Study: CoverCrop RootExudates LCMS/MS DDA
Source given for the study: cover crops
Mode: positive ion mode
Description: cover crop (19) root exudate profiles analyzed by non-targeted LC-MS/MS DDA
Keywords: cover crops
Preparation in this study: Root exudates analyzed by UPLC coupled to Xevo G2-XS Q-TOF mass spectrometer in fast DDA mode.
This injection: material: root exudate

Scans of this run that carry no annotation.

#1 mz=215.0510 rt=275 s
115.053, 5.8; 115.061, 4.8; 116.056, 2.4; 128.060, 3.8; 141.071, 2.4; 142.069, 7.8; 144.084, 2.5; 154.063, 4.4; 154.070, 7.3; 158.063, 2.4; 158.075, 2.6; 160.123, 4.6; 168.065, 3.0; 169.077, 100.0; 169.109, 3.5; 170.067, 5.9; 170.082, 8.5; 174.044, 2.4; 175.056, 5.3; 183.047, 2.4; 187.146, 3.3; 189.070, 4.5

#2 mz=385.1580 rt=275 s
122.057, 22.8; 134.045, 22.8; 140.073, 39.2; 185.125, 35.3; 187.104, 28.6; 202.096, 38.4; 203.059, 24.1; 206.100, 21.4; 207.005, 32.1; 210.152, 21.0; 211.110, 21.4; 213.130, 37.9; 223.090, 34.5; 223.102, 51.8; 234.131, 21.0; 271.104, 25.0; 280.073, 23.2; 288.145, 23.7; 288.163, 53.0; 321.170, 33.5; 339.176, 35.3; 341.193, 100.0

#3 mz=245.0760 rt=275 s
70.070, 2.2; 111.121, 2.3; 116.050, 3.1; 117.056, 2.7; 169.113, 3.4; 172.123, 2.5; 173.129, 2.7; 190.074, 3.1; 191.084, 2.3; 192.084, 3.2; 217.088, 46.6; 217.102, 10.0; 218.097, 100.0; 219.094, 6.2; 219.108, 2.9; 243.084, 5.3; 243.093, 17.8

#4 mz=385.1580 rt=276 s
122.061, 18.0; 123.088, 16.8; 142.164, 17.7; 143.127, 17.4; 149.088, 20.2; 159.097, 20.9; 175.112, 26.3; 181.050, 18.6; 181.061, 19.6; 185.118, 22.6; 185.130, 100.0; 213.124, 21.6; 225.171, 20.2; 242.144, 20.2; 288.162, 17.1; 292.116, 19.0; 293.235, 18.3; 321.176, 35.2; 341.192, 32.2; 341.204, 38.4; 342.204, 24.7; 367.168, 31.2

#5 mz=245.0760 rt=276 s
93.071, 2.2; 109.071, 2.1; 116.052, 2.7; 128.048, 4.6; 155.082, 2.2; 179.066, 2.5; 191.095, 2.2; 217.090, 65.3; 218.098, 100.0; 218.201, 2.8; 219.099, 3.8; 227.063, 2.7; 228.087, 2.6; 229.080, 2.2; 230.085, 5.4; 243.092, 24.0

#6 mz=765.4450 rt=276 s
268.169, 3.0; 381.250, 3.9; 385.208, 100.0; 386.212, 13.0; 595.348, 12.0; 596.351, 3.7; 765.453, 15.2

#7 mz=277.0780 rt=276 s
91.054, 2.0; 93.037, 6.7; 95.048, 3.4; 107.050, 4.9; 121.029, 100.0; 122.033, 7.2; 123.046, 11.5; 123.056, 2.1; 128.062, 2.9; 135.080, 5.5; 135.089, 2.8; 141.068, 2.4; 161.099, 9.6; 162.097, 2.2; 171.080, 11.7; 171.091, 5.6; 172.084, 3.4; 173.095, 4.0; 174.068, 2.3; 189.093, 21.9; 217.088, 7.8; 231.104, 2.0

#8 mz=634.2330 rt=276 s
106.071, 2.8; 159.129, 2.5; 206.111, 2.0; 233.007, 2.2; 234.021, 2.1; 291.201, 8.3; 306.021, 100.0; 307.029, 5.5; 308.024, 6.1; 542.210, 3.3; 616.242, 8.9; 634.234, 4.7

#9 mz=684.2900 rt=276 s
409.133, 2.3; 428.158, 2.6; 607.223, 23.5; 608.223, 9.6; 625.230, 100.0; 626.226, 13.3; 626.247, 14.1

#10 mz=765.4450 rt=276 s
268.169, 4.7; 353.256, 2.7; 381.250, 3.8; 385.209, 100.0; 386.211, 13.3; 595.346, 12.7; 596.350, 3.3; 765.452, 17.7

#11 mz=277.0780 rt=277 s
93.035, 7.0; 107.050, 6.6; 121.029, 100.0; 122.036, 2.0; 123.041, 5.4; 123.047, 7.9; 135.077, 3.3; 145.102, 2.2; 161.096, 14.3; 171.081, 16.8; 172.086, 2.9; 173.100, 3.9; 185.098, 3.9; 189.092, 21.8; 190.095, 3.0; 213.101, 2.0; 217.088, 3.4

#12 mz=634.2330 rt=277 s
160.093, 4.0; 175.112, 2.9; 179.044, 3.6; 186.090, 3.1; 231.096, 2.9; 291.198, 6.4; 295.107, 3.1; 306.023, 100.0; 307.017, 5.0; 307.036, 5.8; 308.099, 3.4; 333.127, 3.4; 342.322, 3.4; 386.261, 2.9; 404.149, 3.1; 476.228, 3.2; 516.227, 3.4; 531.213, 3.2; 541.193, 10.4; 616.249, 7.1; 617.286, 3.0; 634.229, 4.9

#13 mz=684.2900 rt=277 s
160.089, 2.6; 174.058, 2.0; 268.084, 3.0; 285.127, 2.2; 353.099, 2.2; 368.672, 2.4; 409.131, 2.7; 423.286, 2.3; 461.173, 2.5; 522.291, 2.1; 586.275, 2.9; 607.218, 17.8; 608.233, 6.2; 625.231, 100.0; 626.222, 11.0; 626.245, 15.9

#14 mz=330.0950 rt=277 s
146.060, 2.1; 284.118, 100.0; 285.122, 19.7

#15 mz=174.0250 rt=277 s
76.028, 6.5; 76.034, 10.5; 88.032, 4.1; 91.053, 7.6; 103.040, 75.5; 103.046, 57.8; 104.027, 12.1; 104.043, 4.2; 105.070, 3.1; 114.034, 33.4; 115.042, 100.0; 115.063, 3.5; 116.045, 3.3; 116.052, 4.5; 117.068, 3.1; 119.089, 2.8; 131.035, 16.7; 131.046, 8.0; 132.039, 3.2; 143.038, 40.5; 145.065, 4.5; 159.033, 15.2

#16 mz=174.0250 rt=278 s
76.029, 8.3; 76.035, 5.3; 88.031, 2.1; 91.054, 6.8; 103.043, 100.0; 104.025, 9.4; 104.035, 4.3; 104.046, 6.5; 114.035, 20.3; 115.042, 86.4; 116.050, 4.4; 131.038, 11.8; 142.076, 2.3; 143.036, 23.7; 143.045, 8.9; 159.035, 13.0

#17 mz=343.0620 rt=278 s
86.104, 3.3; 100.113, 4.1; 109.107, 3.8; 110.019, 3.8; 112.110, 5.1; 114.091, 4.1; 124.113, 4.8; 144.112, 3.5; 149.021, 4.6; 149.032, 8.9; 159.031, 58.0; 174.058, 52.2; 175.060, 7.9; 192.051, 3.2; 193.060, 7.9; 202.039, 4.0; 209.070, 100.0; 210.076, 5.2; 211.047, 3.5; 211.057, 10.3; 240.052, 14.8; 286.116, 4.8

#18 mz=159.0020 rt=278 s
76.034, 6.7; 77.038, 4.9; 89.039, 15.6; 90.046, 13.8; 90.052, 9.5; 101.038, 6.9; 101.044, 3.4; 102.048, 22.5; 103.044, 11.7; 115.053, 3.8; 116.047, 3.7; 116.058, 2.8; 117.058, 100.0; 128.047, 8.5; 128.055, 9.7; 129.050, 5.2; 129.059, 13.4; 129.069, 6.0; 144.040, 3.3; 144.054, 6.3; 145.050, 15.6; 145.058, 5.0

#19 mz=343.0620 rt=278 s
86.104, 10.0; 96.005, 7.4; 96.009, 8.1; 104.036, 8.3; 110.022, 8.0; 114.093, 11.3; 159.029, 63.7; 159.042, 9.5; 160.039, 8.1; 174.054, 58.5; 174.064, 25.9; 175.068, 7.0; 193.043, 11.4; 209.067, 100.0; 209.078, 47.3; 210.073, 13.2; 215.128, 10.6; 227.088, 10.6; 240.044, 10.5; 240.058, 18.9; 253.062, 6.9; 312.075, 10.0

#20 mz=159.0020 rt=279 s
76.037, 3.2; 77.040, 2.9; 89.041, 18.8; 90.047, 23.2; 101.041, 10.8; 102.048, 19.3; 103.040, 5.0; 103.049, 3.2; 104.054, 2.4; 115.052, 3.2; 116.060, 2.4; 117.059, 100.0; 128.053, 21.4; 129.059, 23.5; 144.041, 4.0; 144.048, 5.5; 145.044, 3.4; 145.055, 17.9

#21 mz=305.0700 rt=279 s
89.085, 39.7; 110.064, 35.3; 119.088, 44.9; 123.022, 30.9; 125.093, 46.3; 146.100, 46.3; 156.050, 43.4; 161.095, 31.6; 162.093, 37.5; 171.020, 29.4; 182.918, 36.0; 219.101, 29.4; 223.153, 41.9; 241.081, 45.6; 244.120, 100.0; 246.110, 39.0; 247.061, 38.1; 248.105, 38.2; 250.155, 30.9; 259.058, 31.6; 263.070, 29.4; 288.201, 77.5

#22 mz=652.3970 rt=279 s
87.044, 3.8; 89.061, 55.9; 131.071, 5.5; 133.086, 100.0; 134.094, 2.4; 175.096, 6.0; 177.113, 47.7; 211.152, 3.2; 221.139, 11.0; 221.150, 3.7; 232.137, 2.2; 265.164, 2.5; 309.192, 2.5; 327.200, 2.4; 328.186, 23.1; 328.203, 4.9; 329.193, 24.1; 547.344, 3.0; 591.365, 2.2; 635.386, 22.0; 636.390, 7.0

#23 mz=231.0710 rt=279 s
91.054, 18.7; 127.051, 22.1; 128.061, 34.4; 129.071, 17.3; 133.064, 38.9; 141.069, 17.6; 142.077, 23.3; 144.059, 39.9; 145.066, 39.4; 146.079, 14.2; 155.088, 29.2; 157.067, 100.0; 158.072, 46.9; 159.079, 20.8; 161.096, 24.9; 170.074, 26.8; 171.082, 93.8; 172.090, 86.1; 173.096, 59.1; 174.071, 17.2; 185.098, 95.0; 189.094, 63.7

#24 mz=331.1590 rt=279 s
70.066, 86.7; 101.092, 12.8; 101.099, 32.2; 112.088, 22.9; 123.054, 15.9; 127.097, 11.0; 128.105, 12.7; 130.065, 14.6; 145.075, 31.5; 149.032, 17.1; 150.019, 41.9; 155.094, 11.2; 160.077, 19.7; 171.094, 17.1; 205.134, 90.8; 231.114, 15.0; 257.108, 43.1; 259.121, 16.2; 291.100, 12.3; 299.119, 100.0; 299.137, 16.3; 300.123, 74.2

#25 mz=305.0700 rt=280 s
84.084, 25.4; 85.048, 17.6; 99.042, 17.3; 101.015, 30.6; 112.114, 32.7; 130.072, 25.7; 151.137, 22.8; 162.086, 22.8; 173.104, 19.8; 191.121, 25.0; 191.165, 18.8; 201.068, 16.9; 202.083, 22.1; 206.154, 16.5; 214.123, 16.2; 224.130, 21.3; 245.139, 18.4; 247.061, 42.1; 287.057, 16.5; 288.198, 100.0; 288.210, 24.0; 294.124, 19.8

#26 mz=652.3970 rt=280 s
89.061, 33.4; 131.067, 3.6; 133.086, 100.0; 134.088, 2.2; 175.097, 2.6; 177.110, 29.1; 177.118, 13.3; 219.124, 2.8; 221.137, 9.4; 265.162, 2.2; 265.173, 3.6; 309.193, 3.4; 328.190, 22.3; 329.189, 14.9; 397.257, 2.3; 635.388, 26.2; 636.381, 2.8; 636.404, 3.3

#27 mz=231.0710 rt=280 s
111.092, 16.4; 115.057, 21.0; 128.062, 13.8; 128.072, 13.0; 129.071, 40.4; 131.047, 14.8; 133.067, 15.1; 141.069, 22.9; 142.076, 21.7; 144.061, 22.8; 145.063, 16.0; 157.063, 47.5; 157.074, 29.1; 158.072, 49.6; 170.071, 33.9; 170.081, 14.8; 171.084, 49.6; 172.090, 100.0; 173.093, 15.6; 185.099, 62.8; 189.092, 40.8; 190.095, 18.1

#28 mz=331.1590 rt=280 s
70.065, 84.2; 101.095, 27.7; 112.087, 32.3; 123.056, 25.5; 130.068, 22.4; 145.072, 21.7; 149.033, 16.3; 150.021, 44.5; 160.075, 25.0; 203.120, 14.6; 205.138, 100.0; 227.013, 15.6; 238.068, 15.8; 249.122, 17.6; 257.102, 12.0; 257.113, 21.9; 258.120, 15.0; 272.096, 12.5; 299.122, 86.6; 300.120, 44.5; 300.132, 48.7; 301.139, 19.8

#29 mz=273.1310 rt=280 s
98.098, 18.8; 133.050, 4.5; 161.046, 8.9; 161.054, 10.1; 162.057, 4.8; 176.058, 88.3; 177.062, 6.3; 191.084, 3.4; 241.117, 2.1; 245.113, 2.2; 258.138, 100.0; 259.141, 14.4

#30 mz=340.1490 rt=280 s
100.059, 9.7; 110.061, 7.1; 114.088, 6.5; 114.096, 8.5; 130.072, 6.5; 137.056, 6.3; 155.062, 12.6; 180.030, 7.2; 182.115, 7.1; 185.997, 6.8; 191.047, 6.0; 205.092, 6.0; 207.075, 12.3; 214.064, 8.3; 258.114, 100.0; 258.147, 6.9; 259.108, 15.6; 280.161, 6.6; 286.094, 8.2; 304.063, 7.1; 323.188, 6.8; 323.202, 6.3

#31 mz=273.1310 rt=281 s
97.094, 3.2; 98.099, 14.4; 133.103, 3.3; 149.045, 2.2; 150.094, 2.9; 161.050, 7.9; 162.054, 2.2; 162.062, 2.3; 176.059, 68.0; 177.061, 4.8; 191.079, 3.9; 192.139, 2.3; 200.076, 2.5; 213.093, 2.4; 214.041, 2.1; 257.134, 2.1; 258.138, 100.0; 259.141, 18.9

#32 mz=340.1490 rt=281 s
110.059, 6.5; 112.109, 12.3; 114.092, 16.2; 120.080, 7.3; 128.070, 7.3; 130.062, 6.7; 134.103, 6.7; 135.080, 6.7; 155.060, 16.2; 157.063, 6.7; 164.070, 7.6; 167.068, 6.7; 176.047, 14.7; 214.150, 9.5; 224.080, 8.7; 258.106, 52.1; 258.115, 100.0; 259.113, 20.2; 263.067, 6.8; 263.079, 11.0; 266.064, 8.2; 279.113, 10.8

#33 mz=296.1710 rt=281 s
199.100, 22.9; 214.123, 100.0; 215.127, 12.5

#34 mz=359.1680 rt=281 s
144.074, 26.9; 144.082, 100.0; 146.063, 14.6; 168.084, 38.9; 168.097, 9.4; 169.086, 11.7; 170.098, 12.1; 180.081, 74.9; 180.090, 16.0; 188.073, 15.6; 196.072, 20.5; 196.082, 30.9; 210.053, 14.4; 260.143, 20.0; 282.149, 33.7; 286.184, 39.1; 296.164, 17.6; 306.155, 12.4; 324.165, 31.2; 325.165, 15.2; 342.174, 33.3; 343.178, 10.0

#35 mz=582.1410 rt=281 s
104.110, 9.0; 184.076, 4.7; 189.135, 5.0; 215.054, 4.7; 358.092, 100.0; 359.087, 6.2; 359.113, 8.2; 523.274, 4.9

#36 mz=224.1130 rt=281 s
97.968, 11.6; 117.059, 14.2; 124.895, 4.9; 128.060, 5.8; 131.071, 5.6; 132.075, 5.6; 154.083, 4.8; 170.105, 7.3; 180.082, 5.5; 181.092, 14.8; 182.097, 7.1; 182.105, 6.9; 196.113, 100.0; 197.118, 14.2; 208.110, 5.5; 222.124, 8.3

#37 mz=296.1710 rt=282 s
199.100, 24.9; 200.104, 2.1; 214.123, 100.0; 215.127, 12.6

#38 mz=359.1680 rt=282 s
130.067, 41.4; 144.081, 100.0; 147.063, 18.1; 168.078, 22.6; 180.075, 17.7; 180.086, 49.9; 180.094, 17.0; 210.060, 23.6; 260.144, 26.7; 277.064, 17.4; 278.153, 37.2; 280.175, 18.1; 282.150, 25.5; 282.165, 20.9; 284.162, 23.1; 286.174, 21.2; 286.186, 23.2; 296.164, 18.3; 324.164, 45.8; 342.175, 58.0; 343.168, 20.4; 343.183, 20.0

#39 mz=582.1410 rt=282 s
91.042, 4.9; 104.107, 8.0; 112.109, 4.7; 131.052, 4.5; 166.066, 4.6; 177.063, 4.6; 184.077, 12.6; 214.057, 4.6; 227.181, 12.8; 305.104, 12.4; 308.075, 5.9; 343.167, 4.3; 351.160, 6.5; 358.093, 100.0; 359.098, 5.2; 396.650, 9.4; 420.134, 4.6; 480.798, 4.7; 496.234, 5.0; 501.301, 7.3; 564.303, 10.2; 565.145, 4.5

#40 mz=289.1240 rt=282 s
133.053, 3.2; 145.055, 2.6; 146.061, 4.2; 148.077, 21.3; 160.065, 20.8; 160.075, 17.2; 161.048, 2.3; 175.087, 31.1; 176.071, 12.1; 186.082, 3.5; 187.089, 5.5; 199.087, 2.6; 213.102, 3.5; 218.073, 2.2; 228.125, 6.4; 229.135, 3.1; 243.149, 100.0; 244.154, 13.5; 245.094, 11.3; 274.138, 2.9

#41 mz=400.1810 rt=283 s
81.073, 3.8; 83.087, 11.7; 93.069, 4.1; 98.988, 16.7; 107.088, 8.6; 111.080, 4.3; 121.103, 6.9; 149.130, 20.2; 149.136, 16.0; 155.010, 30.3; 155.020, 6.1; 160.103, 4.5; 166.125, 3.4; 167.145, 21.2; 173.020, 6.3; 181.054, 4.3; 228.197, 14.9; 241.174, 3.3; 241.183, 5.4; 259.192, 100.0; 260.200, 18.7; 400.176, 4.5

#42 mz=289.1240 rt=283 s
133.052, 2.8; 146.059, 3.4; 148.075, 18.4; 160.067, 30.4; 160.078, 9.3; 161.079, 2.1; 172.067, 2.8; 175.086, 26.1; 176.071, 12.8; 176.090, 2.2; 186.081, 2.7; 187.086, 3.2; 201.104, 2.9; 211.100, 2.1; 213.105, 3.2; 226.127, 3.0; 228.127, 7.0; 243.149, 100.0; 244.153, 14.3; 245.092, 11.2; 274.132, 4.6

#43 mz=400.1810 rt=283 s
83.090, 5.4; 98.986, 30.2; 101.097, 3.7; 107.087, 10.0; 111.085, 5.5; 149.134, 38.2; 150.137, 4.7; 155.013, 42.8; 156.013, 4.3; 167.146, 25.9; 173.025, 5.5; 210.184, 4.3; 225.188, 3.8; 228.205, 7.4; 229.198, 6.3; 241.174, 6.5; 241.186, 17.2; 242.190, 5.3; 259.191, 100.0; 259.204, 20.2; 260.197, 13.6; 383.288, 5.0

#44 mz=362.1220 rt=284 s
110.099, 8.8; 130.064, 14.3; 144.088, 10.1; 146.064, 13.5; 154.066, 30.5; 160.074, 59.9; 160.083, 41.9; 169.076, 7.9; 171.088, 19.0; 171.096, 22.2; 175.086, 14.2; 192.175, 22.4; 192.187, 11.4; 256.101, 7.4; 257.108, 65.6; 272.095, 8.7; 274.111, 12.6; 275.119, 7.1; 287.118, 65.2; 288.126, 100.0; 289.134, 92.8; 290.140, 7.9

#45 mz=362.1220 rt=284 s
130.067, 10.1; 132.085, 8.7; 144.080, 13.5; 146.061, 14.8; 146.070, 10.4; 154.066, 49.0; 160.077, 86.4; 171.091, 26.3; 175.086, 14.9; 189.104, 19.6; 192.182, 14.8; 219.082, 5.2; 257.108, 56.4; 258.114, 18.2; 273.098, 9.6; 274.105, 5.6; 275.117, 10.9; 287.120, 85.4; 288.126, 96.7; 289.135, 100.0; 290.138, 8.4; 301.114, 7.9

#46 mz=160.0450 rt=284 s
77.039, 8.9; 77.044, 14.2; 89.036, 10.6; 89.042, 14.4; 90.047, 23.8; 91.054, 6.9; 101.036, 10.1; 102.044, 13.2; 102.050, 12.1; 104.051, 67.5; 115.057, 10.6; 117.057, 100.0; 117.067, 21.1; 128.053, 20.5; 128.065, 6.8; 129.054, 11.0; 129.060, 22.6; 130.068, 6.2; 142.076, 6.4; 144.049, 6.8; 145.054, 32.7; 160.042, 50.1

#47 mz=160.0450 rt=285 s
77.038, 7.7; 89.039, 9.4; 90.047, 31.9; 92.059, 3.9; 101.044, 7.8; 102.046, 16.4; 104.051, 33.7; 105.059, 4.3; 105.068, 4.7; 116.056, 13.6; 117.058, 100.0; 118.060, 7.7; 128.049, 14.9; 128.057, 5.3; 129.055, 21.2; 129.066, 5.6; 130.064, 12.9; 132.041, 6.2; 143.046, 4.0; 144.083, 6.0; 145.054, 26.9; 146.059, 4.1

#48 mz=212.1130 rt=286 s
83.086, 2.4; 106.065, 5.5; 130.008, 13.5; 145.111, 4.0; 151.040, 2.8; 157.093, 7.7; 167.068, 7.6; 167.078, 2.7; 168.079, 4.4; 169.093, 4.8; 170.096, 4.2; 171.100, 3.4; 182.097, 39.9; 183.098, 8.3; 183.108, 5.4; 184.114, 8.7; 195.104, 10.9; 195.117, 2.5; 196.113, 100.0; 197.121, 35.8; 198.118, 2.4; 210.128, 10.8

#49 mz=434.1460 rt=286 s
114.052, 2.8; 168.122, 3.0; 174.054, 5.5; 257.110, 2.9; 274.181, 2.8; 296.127, 3.9; 297.128, 12.2; 312.111, 3.0; 325.120, 60.4; 326.121, 11.3; 326.133, 2.8; 349.145, 3.9; 355.131, 5.3; 355.144, 4.6; 356.138, 5.4; 367.133, 28.1; 368.140, 4.6; 385.143, 100.0; 386.148, 18.5; 387.165, 3.8; 403.155, 75.2; 404.156, 22.5

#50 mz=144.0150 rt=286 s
77.039, 2.7; 89.039, 100.0; 90.042, 5.2; 90.053, 2.4; 91.059, 2.3; 103.058, 2.5; 105.072, 3.2; 115.042, 2.3; 115.055, 9.9; 116.050, 97.9; 117.057, 8.2; 118.066, 2.6; 128.048, 4.2; 129.070, 2.3

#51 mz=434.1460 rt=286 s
121.071, 3.5; 144.088, 4.2; 146.102, 3.5; 174.057, 11.8; 204.099, 4.1; 209.058, 3.5; 296.117, 10.6; 297.124, 18.7; 297.135, 5.3; 325.121, 88.0; 325.138, 20.0; 326.120, 5.9; 326.133, 18.8; 327.138, 4.4; 355.129, 5.4; 356.138, 7.0; 367.134, 39.3; 368.135, 9.2; 385.142, 100.0; 386.149, 29.0; 403.155, 90.8; 404.158, 23.2

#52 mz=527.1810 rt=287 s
144.080, 7.1; 169.074, 5.8; 174.061, 3.3; 184.070, 5.1; 184.082, 9.9; 188.072, 4.4; 202.081, 6.0; 202.092, 12.1; 213.108, 8.2; 214.107, 4.1; 215.084, 100.0; 216.082, 9.2; 234.132, 4.5; 257.095, 37.4; 305.129, 4.0; 346.122, 5.9; 346.136, 11.9; 347.138, 8.1; 348.143, 5.0; 364.146, 3.8; 383.125, 6.8; 401.139, 6.4

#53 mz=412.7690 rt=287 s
114.093, 100.0; 155.129, 10.6; 164.149, 8.4; 196.168, 20.1; 209.169, 14.2; 210.145, 13.6; 210.158, 14.9; 211.196, 8.2; 212.173, 12.8; 212.185, 9.7; 220.182, 10.3; 226.192, 9.6; 228.165, 14.4; 251.120, 37.3; 251.132, 40.6; 268.211, 14.1; 268.714, 9.8; 322.250, 8.4; 323.232, 9.2; 326.283, 12.2; 349.203, 52.1; 350.210, 8.1

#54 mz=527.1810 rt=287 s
144.081, 8.5; 145.091, 7.6; 169.072, 4.1; 184.070, 8.9; 184.079, 25.7; 202.090, 9.0; 213.106, 6.8; 215.082, 100.0; 216.084, 11.6; 216.100, 6.4; 238.093, 4.6; 257.092, 57.3; 258.099, 10.6; 278.121, 6.4; 305.129, 4.4; 346.130, 31.2; 348.151, 5.5; 364.143, 4.3; 384.116, 4.5; 454.205, 4.7; 455.198, 5.0; 510.343, 12.0

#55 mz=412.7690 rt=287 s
96.083, 7.7; 100.114, 9.7; 114.092, 97.6; 155.128, 8.4; 196.169, 20.4; 196.178, 9.3; 209.165, 9.6; 210.152, 12.8; 212.172, 12.4; 220.186, 14.9; 228.161, 23.2; 251.127, 100.0; 252.134, 11.1; 268.213, 22.3; 268.721, 11.9; 313.181, 9.5; 322.245, 8.2; 326.280, 12.3; 331.194, 18.3; 340.265, 9.5; 341.247, 15.2; 349.200, 46.5

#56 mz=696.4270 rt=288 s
87.046, 4.4; 89.060, 27.4; 89.066, 6.5; 131.071, 3.9; 133.087, 100.0; 134.096, 2.1; 175.091, 2.2; 175.099, 5.5; 175.107, 2.1; 177.113, 46.6; 178.121, 2.8; 219.125, 3.0; 221.131, 2.1; 221.141, 5.9; 265.164, 5.5; 309.196, 6.6; 353.208, 2.1; 353.226, 2.0; 397.243, 2.3; 679.410, 30.4; 680.417, 11.2

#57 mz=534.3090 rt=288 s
86.093, 27.2; 86.100, 59.9; 120.081, 10.7; 199.186, 23.9; 211.148, 31.6; 227.172, 16.2; 228.170, 13.0; 256.165, 100.0; 256.175, 40.6; 257.167, 15.7; 257.177, 13.7; 279.164, 26.0; 279.177, 22.7; 316.045, 16.8; 319.184, 9.4; 323.260, 10.2; 330.752, 15.3; 341.263, 18.3; 373.145, 11.1; 436.211, 9.4; 504.172, 10.7; 504.200, 14.1

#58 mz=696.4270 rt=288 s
87.044, 2.2; 89.061, 38.6; 117.090, 2.8; 131.072, 9.2; 133.086, 100.0; 134.090, 3.9; 175.098, 9.1; 177.113, 47.2; 178.117, 2.0; 178.127, 2.5; 221.139, 14.0; 265.166, 7.4; 309.191, 4.4; 397.253, 3.2; 441.274, 2.0; 635.383, 2.0; 679.414, 44.8; 680.412, 10.3; 680.432, 3.8

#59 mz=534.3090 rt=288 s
86.098, 63.4; 166.085, 12.2; 184.078, 12.5; 199.181, 26.4; 208.116, 13.7; 210.061, 11.5; 211.165, 17.3; 214.138, 12.7; 228.182, 13.7; 256.165, 100.0; 256.179, 47.3; 266.095, 12.0; 277.163, 13.7; 279.168, 35.8; 306.102, 15.4; 316.050, 17.5; 341.256, 13.5; 374.204, 18.7; 416.128, 11.8; 504.185, 56.5; 504.208, 11.9; 507.226, 12.7

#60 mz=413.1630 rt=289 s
100.112, 7.2; 114.085, 9.3; 114.092, 57.8; 132.108, 6.2; 148.120, 7.6; 155.128, 11.4; 182.157, 9.0; 196.169, 10.5; 196.177, 8.1; 209.167, 17.4; 210.146, 13.2; 210.155, 8.5; 212.172, 14.8; 220.189, 9.2; 251.128, 100.0; 252.131, 13.4; 268.212, 6.9; 268.721, 6.7; 313.175, 6.0; 326.281, 10.9; 349.200, 53.2; 396.142, 5.9
